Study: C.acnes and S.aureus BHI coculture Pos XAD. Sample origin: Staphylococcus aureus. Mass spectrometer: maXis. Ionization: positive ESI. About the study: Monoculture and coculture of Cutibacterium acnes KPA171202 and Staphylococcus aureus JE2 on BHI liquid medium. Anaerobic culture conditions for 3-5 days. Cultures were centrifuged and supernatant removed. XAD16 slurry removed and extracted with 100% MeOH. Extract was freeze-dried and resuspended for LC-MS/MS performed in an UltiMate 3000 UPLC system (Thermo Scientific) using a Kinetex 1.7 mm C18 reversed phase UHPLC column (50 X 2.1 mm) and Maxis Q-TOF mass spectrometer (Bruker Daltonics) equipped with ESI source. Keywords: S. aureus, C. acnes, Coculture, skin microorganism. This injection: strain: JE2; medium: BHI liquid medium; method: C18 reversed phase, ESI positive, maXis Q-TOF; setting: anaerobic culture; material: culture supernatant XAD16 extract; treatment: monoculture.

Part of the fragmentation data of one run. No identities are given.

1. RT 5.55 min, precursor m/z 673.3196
mass_to_charge <- c(147.076, 215.138, 227.103, 229.154, 244.129, 245.132, 267.134, 268.138, 407.193, 430.196)
i <- c(15, 2, 9, 7, 100, 14, 26, 3, 3, 2)

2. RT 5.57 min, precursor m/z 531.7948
mass_to_charge <- c(183.113, 183.148, 215.138, 216.142, 229.154, 272.161, 275.174, 308.195, 391.233, 409.243)
i <- c(22, 7, 100, 10, 39, 9, 12, 9, 8, 9)

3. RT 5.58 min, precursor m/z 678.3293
mass_to_charge <- c(167.081, 199.071, 212.103, 229.154, 230.157, 244.129, 270.109, 440.249, 534.220, 647.303)
i <- c(8, 23, 18, 100, 13, 13, 11, 26, 24, 14)

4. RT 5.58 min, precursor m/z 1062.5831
mass_to_charge <- c(215.137, 245.113, 409.244, 519.289, 537.303, 638.352, 639.351, 848.452, 852.485, 853.490)
i <- c(20, 18, 27, 24, 29, 100, 27, 29, 87, 39)

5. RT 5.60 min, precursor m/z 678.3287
mass_to_charge <- c(199.071, 212.102, 229.154, 230.157, 244.129, 245.131, 270.107, 440.252, 534.219, 647.300)
i <- c(22, 20, 100, 14, 25, 13, 13, 19, 25, 11)

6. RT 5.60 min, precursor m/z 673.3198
mass_to_charge <- c(130.049, 147.076, 226.121, 227.101, 229.153, 244.129, 245.131, 267.133, 268.137, 407.195)
i <- c(3, 18, 3, 8, 2, 100, 12, 26, 3, 2)

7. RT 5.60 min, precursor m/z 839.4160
mass_to_charge <- c(245.113, 256.129, 284.123, 285.126, 369.213, 397.208, 398.212, 496.276, 643.330, 644.335)
i <- c(12, 13, 100, 13, 28, 69, 15, 30, 64, 21)

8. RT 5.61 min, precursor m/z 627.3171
mass_to_charge <- c(155.082, 181.096, 209.090, 217.135, 229.153, 245.119, 340.131, 341.137, 425.224, 624.043)
i <- c(20, 22, 35, 60, 20, 23, 100, 30, 35, 28)

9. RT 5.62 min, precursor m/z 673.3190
mass_to_charge <- c(130.051, 147.077, 227.103, 229.154, 244.128, 245.132, 267.133, 268.135, 407.192, 430.194)
i <- c(2, 19, 8, 2, 100, 12, 25, 4, 2, 3)

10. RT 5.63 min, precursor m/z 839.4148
mass_to_charge <- c(215.140, 229.152, 244.129, 245.117, 284.124, 285.128, 397.208, 496.277, 643.331, 644.334)
i <- c(19, 18, 18, 18, 100, 18, 70, 30, 51, 22)

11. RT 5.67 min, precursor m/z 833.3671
mass_to_charge <- c(136.076, 185.091, 225.122, 260.123, 261.126, 340.149, 383.192, 411.186, 412.189, 574.251)
i <- c(12, 11, 8, 100, 10, 32, 15, 49, 9, 7)

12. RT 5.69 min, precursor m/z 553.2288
mass_to_charge <- c(120.081, 121.084, 166.087, 181.096, 183.149, 209.092, 229.154, 230.157, 231.113, 277.117)
i <- c(12, 6, 28, 8, 11, 9, 100, 24, 25, 21)

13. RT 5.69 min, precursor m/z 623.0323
mass_to_charge <- c(229.153, 393.971, 413.976, 455.984, 475.993, 477.989, 540.005, 541.008, 558.015, 623.031)
i <- c(16, 21, 17, 17, 20, 42, 86, 12, 27, 100)

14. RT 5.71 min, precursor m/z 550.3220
mass_to_charge <- c(120.081, 181.099, 183.150, 209.090, 211.142, 217.131, 226.121, 229.154, 230.157, 245.116)
i <- c(4, 6, 13, 9, 6, 5, 7, 100, 13, 7)

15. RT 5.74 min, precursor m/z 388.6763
mass_to_charge <- c(136.075, 185.091, 197.128, 198.131, 203.102, 204.106, 225.122, 312.153, 340.149, 341.154)
i <- c(57, 8, 96, 8, 100, 9, 37, 6, 49, 8)

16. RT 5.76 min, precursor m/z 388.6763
mass_to_charge <- c(136.075, 159.075, 185.092, 197.128, 198.131, 203.102, 204.105, 225.123, 340.149, 341.151)
i <- c(67, 7, 10, 88, 10, 100, 10, 48, 54, 7)

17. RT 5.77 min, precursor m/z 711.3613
mass_to_charge <- c(229.154, 244.128, 323.172, 331.160, 391.232, 428.212, 429.215, 599.317, 673.339, 698.384)
i <- c(14, 10, 16, 22, 10, 100, 23, 11, 17, 19)

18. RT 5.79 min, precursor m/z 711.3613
mass_to_charge <- c(212.139, 226.119, 229.154, 323.171, 331.160, 428.213, 429.216, 599.319, 673.336, 698.386)
i <- c(12, 10, 22, 22, 25, 100, 20, 15, 20, 16)

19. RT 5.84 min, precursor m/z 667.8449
mass_to_charge <- c(229.153, 244.129, 245.130, 278.150, 341.181, 342.185, 599.320, 617.329, 622.028, 623.030)
i <- c(9, 34, 6, 6, 65, 12, 7, 6, 100, 14)

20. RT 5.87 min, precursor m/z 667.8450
mass_to_charge <- c(229.155, 244.128, 245.131, 278.149, 341.182, 342.182, 599.319, 622.029, 623.031, 665.327)
i <- c(7, 30, 6, 5, 42, 11, 5, 100, 15, 5)

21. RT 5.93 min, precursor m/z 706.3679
mass_to_charge <- c(230.113, 231.116, 245.118, 337.223, 365.217, 383.226, 411.224, 574.286, 594.323, 609.340)
i <- c(100, 9, 8, 21, 26, 27, 38, 10, 15, 15)

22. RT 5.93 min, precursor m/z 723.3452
mass_to_charge <- c(212.102, 229.154, 230.112, 230.157, 280.200, 289.102, 360.137, 439.290, 440.249, 534.219)
i <- c(23, 100, 22, 14, 10, 13, 19, 22, 35, 21)

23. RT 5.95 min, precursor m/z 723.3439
mass_to_charge <- c(212.102, 229.154, 230.113, 230.157, 289.104, 360.139, 439.289, 440.248, 441.254, 534.217)
i <- c(24, 100, 9, 10, 17, 14, 14, 35, 9, 17)

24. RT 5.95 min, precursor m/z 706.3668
mass_to_charge <- c(230.113, 231.116, 245.122, 312.156, 337.221, 365.219, 383.230, 411.223, 594.324, 609.338)
i <- c(100, 13, 12, 15, 24, 23, 22, 36, 12, 13)

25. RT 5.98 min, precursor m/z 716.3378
mass_to_charge <- c(212.102, 217.116, 229.155, 230.110, 275.089, 346.121, 380.217, 440.249, 534.220, 647.305)
i <- c(28, 31, 100, 33, 28, 16, 16, 23, 18, 14)

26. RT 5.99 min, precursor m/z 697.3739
mass_to_charge <- c(183.150, 215.137, 217.118, 229.155, 244.125, 245.110, 267.133, 268.134, 312.192, 380.216)
i <- c(24, 17, 66, 35, 40, 22, 100, 30, 18, 33)

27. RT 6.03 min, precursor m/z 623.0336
mass_to_charge <- c(393.970, 413.980, 415.972, 455.988, 475.993, 477.989, 540.006, 541.009, 558.018, 623.033)
i <- c(21, 15, 12, 21, 22, 46, 98, 12, 34, 100)

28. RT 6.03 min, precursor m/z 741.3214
mass_to_charge <- c(167.081, 195.077, 212.100, 228.135, 229.118, 229.154, 244.129, 353.161, 381.156, 496.180)
i <- c(67, 100, 19, 18, 21, 66, 23, 22, 22, 16)

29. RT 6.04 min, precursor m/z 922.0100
mass_to_charge <- c(187.111, 229.155, 296.124, 314.135, 344.182, 395.192, 413.199, 428.214, 532.270, 922.012)
i <- c(11, 16, 14, 7, 8, 12, 6, 6, 6, 100)

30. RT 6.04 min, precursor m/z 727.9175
mass_to_charge <- c(215.138, 229.155, 230.116, 244.129, 245.127, 272.160, 316.188, 325.140, 437.203, 440.250)
i <- c(36, 51, 25, 100, 16, 22, 12, 13, 23, 23)

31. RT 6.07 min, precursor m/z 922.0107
mass_to_charge <- c(183.148, 229.154, 230.112, 244.127, 245.112, 274.089, 344.184, 350.135, 532.265, 922.012)
i <- c(5, 11, 8, 11, 11, 6, 5, 6, 7, 100)

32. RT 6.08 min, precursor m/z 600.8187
mass_to_charge <- c(211.143, 217.133, 229.155, 247.116, 275.113, 286.175, 312.153, 383.227, 384.230, 411.222)
i <- c(19, 25, 76, 25, 26, 20, 18, 100, 21, 34)

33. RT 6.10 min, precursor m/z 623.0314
mass_to_charge <- c(393.970, 413.976, 415.970, 455.987, 475.994, 477.987, 540.006, 541.010, 558.016, 623.031)
i <- c(15, 13, 13, 15, 19, 36, 92, 11, 32, 100)

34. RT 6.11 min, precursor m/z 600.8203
mass_to_charge <- c(183.148, 211.143, 229.154, 245.133, 247.119, 275.113, 326.208, 360.192, 383.227, 411.222)
i <- c(33, 62, 91, 30, 73, 54, 28, 54, 100, 42)

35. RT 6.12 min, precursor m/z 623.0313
mass_to_charge <- c(331.954, 393.971, 415.972, 455.987, 475.994, 477.989, 540.007, 541.008, 558.017, 623.032)
i <- c(11, 19, 12, 18, 18, 34, 81, 11, 26, 100)

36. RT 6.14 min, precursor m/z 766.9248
mass_to_charge <- c(169.133, 227.101, 344.181, 381.212, 409.207, 508.276, 509.278, 583.323, 584.326, 607.343)
i <- c(24, 29, 88, 29, 74, 100, 28, 59, 28, 40)

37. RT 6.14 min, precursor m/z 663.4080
mass_to_charge <- c(183.149, 211.143, 233.125, 244.127, 296.233, 320.157, 342.239, 504.317, 540.009, 622.030)
i <- c(42, 14, 8, 7, 8, 7, 15, 7, 7, 100)

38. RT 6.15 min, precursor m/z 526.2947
mass_to_charge <- c(120.080, 175.109, 197.163, 245.114, 246.119, 342.181, 343.188, 427.270, 455.269, 523.254)
i <- c(14, 14, 32, 100, 27, 34, 17, 14, 34, 16)

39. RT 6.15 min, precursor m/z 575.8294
mass_to_charge <- c(197.166, 199.108, 215.137, 222.125, 227.102, 229.152, 326.205, 342.181, 344.178, 455.267)
i <- c(42, 42, 59, 74, 47, 61, 100, 26, 48, 34)

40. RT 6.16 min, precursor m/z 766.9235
mass_to_charge <- c(169.133, 344.181, 381.212, 409.207, 410.210, 508.274, 509.279, 583.322, 584.326, 607.344)
i <- c(25, 98, 28, 97, 23, 100, 34, 89, 30, 30)

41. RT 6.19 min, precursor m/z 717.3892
mass_to_charge <- c(245.112, 310.139, 381.211, 409.208, 455.265, 480.284, 508.277, 583.322, 584.326, 607.344)
i <- c(100, 12, 21, 42, 14, 16, 46, 45, 17, 14)

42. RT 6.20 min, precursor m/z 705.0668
mass_to_charge <- c(226.154, 229.155, 244.128, 245.113, 340.149, 411.185, 440.252, 455.266, 583.328, 593.368)
i <- c(31, 34, 78, 100, 20, 33, 14, 18, 30, 17)

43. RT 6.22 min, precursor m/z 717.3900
mass_to_charge <- c(169.133, 245.113, 381.212, 409.207, 410.211, 508.275, 509.281, 583.325, 584.327, 607.347)
i <- c(11, 100, 18, 40, 11, 40, 12, 37, 17, 12)

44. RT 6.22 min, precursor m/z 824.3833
mass_to_charge <- c(212.103, 229.154, 230.156, 440.249, 473.165, 491.177, 492.184, 534.221, 562.217, 647.299)
i <- c(16, 100, 15, 67, 16, 64, 16, 20, 33, 15)

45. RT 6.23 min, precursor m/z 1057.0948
mass_to_charge <- c(229.155, 245.112, 246.116, 373.170, 455.264, 583.327, 584.331, 827.430, 828.428, 891.498)
i <- c(9, 100, 15, 12, 7, 24, 12, 41, 17, 7)

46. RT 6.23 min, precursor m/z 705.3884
mass_to_charge <- c(226.153, 229.154, 230.112, 244.130, 245.113, 246.115, 340.148, 440.252, 455.264, 583.322)
i <- c(15, 28, 21, 43, 100, 16, 16, 17, 15, 24)

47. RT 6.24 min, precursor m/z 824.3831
mass_to_charge <- c(212.103, 229.154, 376.150, 440.249, 473.168, 491.177, 492.177, 534.221, 562.215, 647.305)
i <- c(19, 100, 18, 51, 18, 51, 16, 24, 31, 17)

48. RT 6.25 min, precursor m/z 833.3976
mass_to_charge <- c(212.102, 229.155, 245.112, 288.121, 440.251, 473.167, 491.178, 534.219, 562.215, 563.217)
i <- c(18, 100, 20, 17, 60, 18, 55, 23, 45, 15)

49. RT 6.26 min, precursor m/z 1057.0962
mass_to_charge <- c(229.154, 245.112, 246.117, 292.101, 344.188, 373.173, 583.324, 584.328, 827.427, 828.430)
i <- c(8, 100, 16, 12, 8, 11, 33, 10, 40, 19)

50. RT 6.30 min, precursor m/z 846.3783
mass_to_charge <- c(216.099, 217.081, 229.152, 230.114, 234.110, 245.113, 452.187, 595.269, 670.340, 693.247)
i <- c(37, 46, 44, 42, 63, 55, 33, 46, 100, 38)

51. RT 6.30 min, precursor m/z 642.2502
mass_to_charge <- c(167.081, 168.085, 185.059, 195.075, 196.080, 215.137, 245.075, 262.102, 353.161, 381.159)
i <- c(84, 10, 7, 100, 11, 12, 10, 21, 16, 12)

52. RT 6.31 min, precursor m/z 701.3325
mass_to_charge <- c(212.103, 229.154, 230.116, 230.155, 245.081, 245.115, 288.124, 316.112, 440.243, 534.216)
i <- c(18, 100, 17, 24, 19, 16, 12, 36, 26, 18)

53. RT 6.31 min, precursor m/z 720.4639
mass_to_charge <- c(147.076, 169.133, 229.156, 244.128, 245.132, 253.227, 281.222, 378.272, 440.247, 477.343)
i <- c(10, 8, 17, 100, 16, 42, 46, 21, 17, 16)

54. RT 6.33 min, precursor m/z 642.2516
mass_to_charge <- c(130.050, 133.084, 167.081, 168.088, 183.149, 185.054, 195.075, 245.078, 262.102, 381.154)
i <- c(11, 10, 100, 11, 10, 12, 86, 10, 13, 10)

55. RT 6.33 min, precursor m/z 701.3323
mass_to_charge <- c(212.105, 215.142, 229.154, 230.113, 230.154, 244.127, 320.159, 440.246, 534.227, 535.219)
i <- c(23, 11, 100, 23, 16, 12, 11, 31, 23, 12)

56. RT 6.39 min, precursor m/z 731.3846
mass_to_charge <- c(169.132, 227.103, 229.154, 244.127, 245.112, 246.115, 406.195, 437.198, 536.269, 583.322)
i <- c(18, 30, 39, 19, 100, 19, 20, 34, 23, 41)

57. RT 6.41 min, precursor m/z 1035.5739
mass_to_charge <- c(245.113, 246.116, 373.171, 583.326, 584.327, 638.353, 827.427, 828.434, 848.453, 1032.608)
i <- c(100, 11, 10, 28, 11, 13, 34, 16, 11, 12)

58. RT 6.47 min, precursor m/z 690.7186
mass_to_charge <- c(116.069, 133.087, 215.137, 229.154, 230.111, 245.112, 246.115, 406.194, 455.259, 583.330)
i <- c(13, 13, 15, 54, 14, 100, 11, 17, 14, 20)

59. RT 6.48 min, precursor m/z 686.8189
mass_to_charge <- c(116.068, 212.104, 215.142, 229.155, 230.114, 230.157, 245.115, 406.198, 440.247, 455.169)
i <- c(11, 12, 23, 100, 14, 15, 34, 13, 17, 12)

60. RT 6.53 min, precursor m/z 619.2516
mass_to_charge <- c(331.953, 393.970, 413.973, 415.973, 455.987, 457.982, 475.993, 477.990, 540.005, 558.018)
i <- c(10, 27, 12, 12, 16, 10, 26, 35, 100, 23)

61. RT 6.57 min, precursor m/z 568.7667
mass_to_charge <- c(141.103, 169.097, 186.122, 201.125, 214.123, 229.154, 231.095, 284.122, 312.157, 397.205)
i <- c(24, 46, 100, 38, 21, 23, 25, 85, 44, 30)

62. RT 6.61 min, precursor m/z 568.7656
mass_to_charge <- c(169.096, 186.122, 201.122, 214.120, 284.124, 312.157, 330.167, 369.212, 397.206, 496.273)
i <- c(23, 100, 42, 30, 75, 33, 17, 32, 42, 15)

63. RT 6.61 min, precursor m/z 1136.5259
mass_to_charge <- c(397.209, 496.282, 610.314, 709.388, 825.436, 826.441, 923.411, 924.420, 1038.551, 1136.531)
i <- c(31, 41, 32, 22, 50, 21, 80, 42, 24, 100)

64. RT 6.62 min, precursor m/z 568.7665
mass_to_charge <- c(155.082, 169.097, 186.123, 201.122, 214.116, 284.124, 312.155, 369.212, 397.209, 496.273)
i <- c(12, 16, 100, 38, 18, 73, 23, 22, 38, 14)

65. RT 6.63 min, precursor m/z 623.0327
mass_to_charge <- c(393.971, 413.976, 415.971, 455.986, 475.994, 477.990, 540.004, 541.009, 558.017, 623.033)
i <- c(23, 13, 13, 18, 20, 36, 90, 11, 28, 100)

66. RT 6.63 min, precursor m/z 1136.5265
mass_to_charge <- c(397.208, 496.278, 610.319, 709.388, 825.443, 826.444, 923.416, 924.416, 1038.545, 1136.527)
i <- c(39, 25, 25, 20, 39, 28, 88, 46, 27, 100)

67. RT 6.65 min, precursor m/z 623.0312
mass_to_charge <- c(331.953, 393.971, 413.976, 415.972, 455.987, 475.993, 477.989, 540.006, 558.015, 623.032)
i <- c(14, 17, 15, 17, 20, 23, 38, 91, 27, 100)

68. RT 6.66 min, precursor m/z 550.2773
mass_to_charge <- c(133.087, 155.081, 183.149, 213.086, 214.092, 229.152, 230.113, 252.132, 337.221, 359.160)
i <- c(25, 23, 58, 31, 15, 29, 100, 23, 60, 38)

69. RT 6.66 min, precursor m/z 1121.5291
mass_to_charge <- c(230.117, 245.113, 337.225, 344.183, 365.217, 594.323, 595.325, 596.326, 1104.511, 1121.529)
i <- c(17, 8, 18, 13, 32, 27, 19, 9, 12, 100)

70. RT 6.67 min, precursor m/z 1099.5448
mass_to_charge <- c(229.154, 230.116, 337.222, 338.229, 365.215, 440.252, 506.228, 583.328, 594.326, 595.336)
i <- c(22, 42, 85, 23, 100, 19, 22, 18, 96, 38)

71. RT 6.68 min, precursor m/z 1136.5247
mass_to_charge <- c(397.207, 496.277, 610.319, 709.385, 825.435, 826.439, 923.413, 924.417, 1038.553, 1136.527)
i <- c(35, 26, 23, 22, 56, 21, 96, 44, 25, 100)

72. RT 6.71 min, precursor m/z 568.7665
mass_to_charge <- c(155.081, 169.097, 186.123, 201.123, 214.118, 284.123, 312.154, 369.214, 397.208, 496.275)
i <- c(11, 13, 100, 37, 23, 68, 27, 19, 35, 12)

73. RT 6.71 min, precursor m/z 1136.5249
mass_to_charge <- c(397.207, 496.276, 610.321, 709.388, 825.433, 826.436, 923.412, 924.417, 1038.551, 1136.526)
i <- c(34, 25, 26, 30, 48, 24, 100, 41, 21, 93)

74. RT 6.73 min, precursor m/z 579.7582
mass_to_charge <- c(169.097, 186.123, 187.127, 201.122, 214.118, 284.123, 312.157, 397.206, 398.211, 496.275)
i <- c(17, 100, 12, 17, 29, 31, 16, 20, 11, 10)

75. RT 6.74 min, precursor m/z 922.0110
mass_to_charge <- c(136.077, 185.091, 244.130, 340.149, 350.168, 351.172, 383.185, 383.230, 411.186, 922.012)
i <- c(6, 7, 6, 14, 37, 8, 6, 6, 14, 100)

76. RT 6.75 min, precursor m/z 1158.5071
mass_to_charge <- c(167.037, 229.153, 245.113, 274.093, 276.138, 588.298, 1060.540, 1061.538, 1136.533, 1158.508)
i <- c(8, 15, 15, 11, 8, 8, 17, 12, 8, 100)

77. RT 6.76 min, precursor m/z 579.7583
mass_to_charge <- c(169.097, 186.123, 187.126, 201.124, 214.119, 284.124, 312.155, 369.212, 397.209, 496.276)
i <- c(15, 100, 9, 21, 19, 38, 15, 12, 23, 9)

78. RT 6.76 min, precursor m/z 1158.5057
mass_to_charge <- c(199.101, 204.085, 344.181, 345.190, 653.356, 929.422, 1061.529, 1136.520, 1141.482, 1158.507)
i <- c(8, 13, 19, 9, 8, 9, 15, 9, 10, 100)

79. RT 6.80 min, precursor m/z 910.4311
mass_to_charge <- c(229.158, 286.175, 383.224, 384.234, 649.340, 650.330, 797.333, 797.368, 798.357, 910.437)
i <- c(5, 3, 8, 7, 4, 4, 6, 6, 6, 100)

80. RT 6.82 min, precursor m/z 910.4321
mass_to_charge <- c(229.153, 230.110, 244.127, 383.226, 384.229, 405.223, 649.326, 797.358, 798.352, 910.433)
i <- c(7, 2, 3, 5, 8, 2, 2, 7, 8, 100)

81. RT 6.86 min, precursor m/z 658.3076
mass_to_charge <- c(133.085, 169.133, 217.137, 230.118, 244.133, 245.114, 246.117, 267.132, 268.134, 303.179)
i <- c(7, 4, 4, 3, 4, 100, 11, 37, 7, 3)

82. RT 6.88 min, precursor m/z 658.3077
mass_to_charge <- c(133.086, 167.087, 227.101, 229.154, 230.115, 245.113, 246.118, 247.120, 267.133, 268.140)
i <- c(6, 4, 6, 4, 4, 100, 10, 4, 33, 7)

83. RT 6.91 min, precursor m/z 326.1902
mass_to_charge <- c(116.069, 130.049, 169.132, 178.071, 179.117, 207.113, 227.107, 244.129, 324.149, 324.193)
i <- c(20, 15, 15, 14, 88, 61, 12, 22, 11, 100)

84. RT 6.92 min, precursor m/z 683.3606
mass_to_charge <- c(133.060, 213.085, 229.158, 230.113, 231.115, 232.117, 244.129, 355.183, 356.189, 622.030)
i <- c(3, 10, 3, 100, 11, 3, 3, 9, 3, 6)

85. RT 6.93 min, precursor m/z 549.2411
mass_to_charge <- c(133.086, 213.084, 229.155, 240.099, 241.082, 244.095, 258.107, 305.141, 355.123, 369.141)
i <- c(18, 15, 100, 16, 50, 15, 21, 15, 23, 16)

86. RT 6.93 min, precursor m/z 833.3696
mass_to_charge <- c(136.076, 159.075, 185.093, 260.124, 261.128, 383.189, 411.186, 412.192, 423.185, 574.248)
i <- c(12, 16, 12, 100, 18, 25, 65, 17, 13, 12)

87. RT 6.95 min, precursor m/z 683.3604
mass_to_charge <- c(133.061, 213.086, 214.107, 230.113, 231.116, 327.191, 329.181, 355.186, 356.188, 622.027)
i <- c(2, 9, 2, 100, 14, 4, 2, 10, 2, 2)

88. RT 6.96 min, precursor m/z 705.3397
mass_to_charge <- c(183.147, 230.113, 375.232, 447.222, 464.251, 591.297, 616.328, 688.322, 689.311, 705.341)
i <- c(14, 11, 12, 15, 22, 12, 21, 25, 14, 100)

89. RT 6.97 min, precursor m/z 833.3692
mass_to_charge <- c(136.075, 159.076, 185.092, 197.122, 260.123, 261.126, 383.191, 411.188, 412.191, 423.187)
i <- c(10, 17, 11, 8, 100, 9, 18, 41, 8, 19)

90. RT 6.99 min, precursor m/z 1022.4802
mass_to_charge <- c(245.113, 383.193, 397.212, 496.273, 497.282, 595.341, 724.379, 924.496, 925.515, 1022.485)
i <- c(34, 33, 29, 55, 23, 34, 13, 40, 27, 100)

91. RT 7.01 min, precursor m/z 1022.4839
mass_to_charge <- c(245.111, 284.124, 383.195, 397.204, 496.274, 497.274, 595.341, 924.505, 925.510, 1022.480)
i <- c(16, 21, 34, 17, 55, 17, 33, 31, 24, 100)

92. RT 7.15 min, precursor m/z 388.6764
mass_to_charge <- c(136.076, 159.077, 197.127, 198.131, 203.102, 204.105, 225.122, 233.130, 340.150, 383.191)
i <- c(48, 22, 78, 9, 100, 8, 23, 8, 14, 6)

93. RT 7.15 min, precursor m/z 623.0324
mass_to_charge <- c(393.969, 413.978, 415.969, 455.988, 475.993, 477.988, 540.005, 541.011, 558.016, 623.032)
i <- c(12, 11, 13, 15, 23, 34, 100, 11, 25, 97)

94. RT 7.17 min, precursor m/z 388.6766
mass_to_charge <- c(136.075, 159.076, 185.088, 197.127, 198.131, 203.103, 204.109, 225.123, 340.148, 383.187)
i <- c(71, 22, 8, 90, 9, 100, 7, 19, 13, 8)

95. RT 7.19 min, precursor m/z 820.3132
mass_to_charge <- c(203.102, 226.122, 229.154, 411.183, 481.167, 482.171, 574.247, 790.301, 802.309, 820.312)
i <- c(19, 9, 9, 11, 19, 15, 8, 9, 10, 100)

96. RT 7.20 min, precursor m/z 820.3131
mass_to_charge <- c(203.101, 215.140, 229.158, 411.192, 451.155, 481.167, 772.299, 798.344, 802.305, 820.314)
i <- c(20, 13, 16, 12, 12, 26, 8, 12, 12, 100)

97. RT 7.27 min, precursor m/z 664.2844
mass_to_charge <- c(120.080, 136.074, 203.102, 204.104, 211.146, 244.130, 299.132, 540.005, 622.029, 623.036)
i <- c(2, 17, 24, 3, 2, 3, 2, 8, 100, 5)

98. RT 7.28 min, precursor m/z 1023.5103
mass_to_charge <- c(284.119, 383.190, 384.230, 385.231, 397.210, 496.271, 497.270, 924.513, 925.522, 1023.514)
i <- c(13, 20, 16, 13, 20, 13, 16, 14, 13, 100)

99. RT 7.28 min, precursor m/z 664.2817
mass_to_charge <- c(136.075, 203.102, 204.103, 229.149, 244.132, 477.982, 540.005, 558.008, 622.029, 623.035)
i <- c(16, 31, 3, 3, 3, 4, 10, 2, 100, 12)

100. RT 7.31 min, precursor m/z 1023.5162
mass_to_charge <- c(217.122, 245.110, 383.191, 383.227, 455.256, 468.283, 496.285, 595.346, 925.508, 1023.518)
i <- c(8, 28, 10, 19, 8, 8, 13, 11, 9, 100)
